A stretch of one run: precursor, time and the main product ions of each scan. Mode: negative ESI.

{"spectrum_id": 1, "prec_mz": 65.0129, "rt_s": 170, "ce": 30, "msms": {"51.6661": 1, "65.0129": 100}}

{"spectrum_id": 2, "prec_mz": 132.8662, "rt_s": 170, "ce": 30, "msms": {"58.8324": 1, "59.9920": 1, "75.2149": 1, "91.5244": 1, "132.8662": 100}}

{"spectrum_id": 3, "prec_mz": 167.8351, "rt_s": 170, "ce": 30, "msms": {"132.8661": 100, "167.8350": 22}}

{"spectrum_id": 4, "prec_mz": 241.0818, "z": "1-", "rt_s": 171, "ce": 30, "msms": {"145.8332": 5, "151.0492": 22, "161.0420": 9, "241.0832": 100}}

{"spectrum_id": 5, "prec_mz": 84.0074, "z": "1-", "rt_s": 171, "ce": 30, "msms": {"78.9754": 100}}

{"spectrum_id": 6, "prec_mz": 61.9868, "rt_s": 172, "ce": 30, "msms": {"61.9867": 100}}

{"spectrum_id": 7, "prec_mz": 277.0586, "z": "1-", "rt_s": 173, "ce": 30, "msms": {"125.0344": 100, "133.0363": 44, "188.8284": 44, "201.9118": 69}}

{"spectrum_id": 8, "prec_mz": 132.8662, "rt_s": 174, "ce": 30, "msms": {"51.9245": 1, "64.2339": 1, "64.2932": 1, "65.3320": 1, "76.4959": 1, "132.8662": 100}}

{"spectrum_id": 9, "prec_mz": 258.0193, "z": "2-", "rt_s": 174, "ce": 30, "msms": {"79.9557": 100, "151.0389": 4, "190.0760": 11, "210.5288": 87, "211.0304": 9, "218.0183": 2, "218.0406": 33, "218.5424": 5, "219.8445": 2, "221.8413": 8, "258.0193": 60, "355.1190": 5, "356.1277": 2, "407.0784": 4, "421.0570": 7, "435.0739": 11, "436.0812": 9}}

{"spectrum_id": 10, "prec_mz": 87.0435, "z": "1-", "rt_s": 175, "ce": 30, "msms": {"50.5993": 7, "50.8219": 7, "57.9985": 8, "87.0434": 100}}

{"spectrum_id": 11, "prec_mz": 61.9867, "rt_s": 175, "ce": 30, "msms": {"61.9867": 100}}

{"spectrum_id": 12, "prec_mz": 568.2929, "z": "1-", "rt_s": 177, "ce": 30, "msms": {"96.9584": 21, "200.0721": 2, "217.2077": 1, "508.2720": 18, "568.2925": 100}}

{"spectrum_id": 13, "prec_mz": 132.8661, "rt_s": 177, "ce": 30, "msms": {"85.0762": 1, "95.9393": 1, "132.8661": 100}}

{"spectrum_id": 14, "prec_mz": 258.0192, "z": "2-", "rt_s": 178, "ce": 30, "msms": {"79.9557": 100, "190.0761": 8, "210.5288": 79, "211.0304": 10, "218.0406": 31, "218.5421": 4, "221.8418": 2, "258.0193": 56, "355.1174": 4, "421.0592": 6, "435.0731": 9, "436.0826": 7}}

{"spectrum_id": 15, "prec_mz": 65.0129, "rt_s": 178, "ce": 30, "msms": {"64.0049": 2, "64.9442": 1, "65.0129": 100}}

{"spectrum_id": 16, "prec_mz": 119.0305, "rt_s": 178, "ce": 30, "msms": {"63.0043": 35, "69.0136": 7, "101.0198": 13, "107.0084": 5, "119.0305": 100}}

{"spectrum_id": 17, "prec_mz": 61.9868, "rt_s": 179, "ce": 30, "msms": {"61.9867": 100}}

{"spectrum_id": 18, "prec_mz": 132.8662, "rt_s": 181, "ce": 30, "msms": {"59.0695": 1, "113.0894": 1, "132.8662": 100}}

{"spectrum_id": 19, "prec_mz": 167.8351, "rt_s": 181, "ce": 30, "msms": {"132.8661": 100, "167.8353": 22}}

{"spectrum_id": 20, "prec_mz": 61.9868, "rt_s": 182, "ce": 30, "msms": {"61.9867": 100}}

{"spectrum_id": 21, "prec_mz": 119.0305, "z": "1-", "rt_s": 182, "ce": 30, "msms": {"58.4658": 11, "58.5370": 10, "63.0043": 51, "90.8512": 12, "119.0306": 100}}

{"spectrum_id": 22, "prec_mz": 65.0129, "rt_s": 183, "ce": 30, "msms": {"64.0051": 2, "65.0129": 100}}

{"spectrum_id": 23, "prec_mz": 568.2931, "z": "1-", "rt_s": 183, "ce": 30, "msms": {"91.8782": 2, "96.9583": 22, "234.8542": 1, "508.2722": 21, "568.2929": 100}}

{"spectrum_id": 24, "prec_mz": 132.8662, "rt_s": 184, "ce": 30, "msms": {"50.7184": 1, "60.8516": 1, "66.8281": 1, "74.6430": 1, "115.9407": 1, "122.2944": 1, "132.8661": 100}}

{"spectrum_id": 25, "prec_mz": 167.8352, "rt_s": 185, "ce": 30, "msms": {"132.8661": 100, "167.8350": 22}}

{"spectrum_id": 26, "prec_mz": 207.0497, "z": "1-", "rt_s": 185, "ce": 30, "msms": {"71.0123": 46, "85.0277": 52, "101.0228": 89, "161.0439": 100, "163.0600": 96}}

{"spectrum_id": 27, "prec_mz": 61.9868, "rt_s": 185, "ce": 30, "msms": {"61.9867": 100}}

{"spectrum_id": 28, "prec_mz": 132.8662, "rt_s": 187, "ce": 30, "msms": {"57.4496": 1, "102.6204": 1, "106.7346": 1, "114.5021": 1, "124.7515": 1, "132.8661": 100}}

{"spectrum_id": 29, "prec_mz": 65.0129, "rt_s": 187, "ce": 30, "msms": {"64.0051": 2, "64.9441": 2, "65.0129": 100}}

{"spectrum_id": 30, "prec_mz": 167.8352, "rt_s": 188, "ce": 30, "msms": {"132.8661": 100, "167.8351": 20}}

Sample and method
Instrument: Thermo Q Exactive Plus Orbitrap
This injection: method: HILIC, negative mode; run type: pooled QC; material: Jejunum
Data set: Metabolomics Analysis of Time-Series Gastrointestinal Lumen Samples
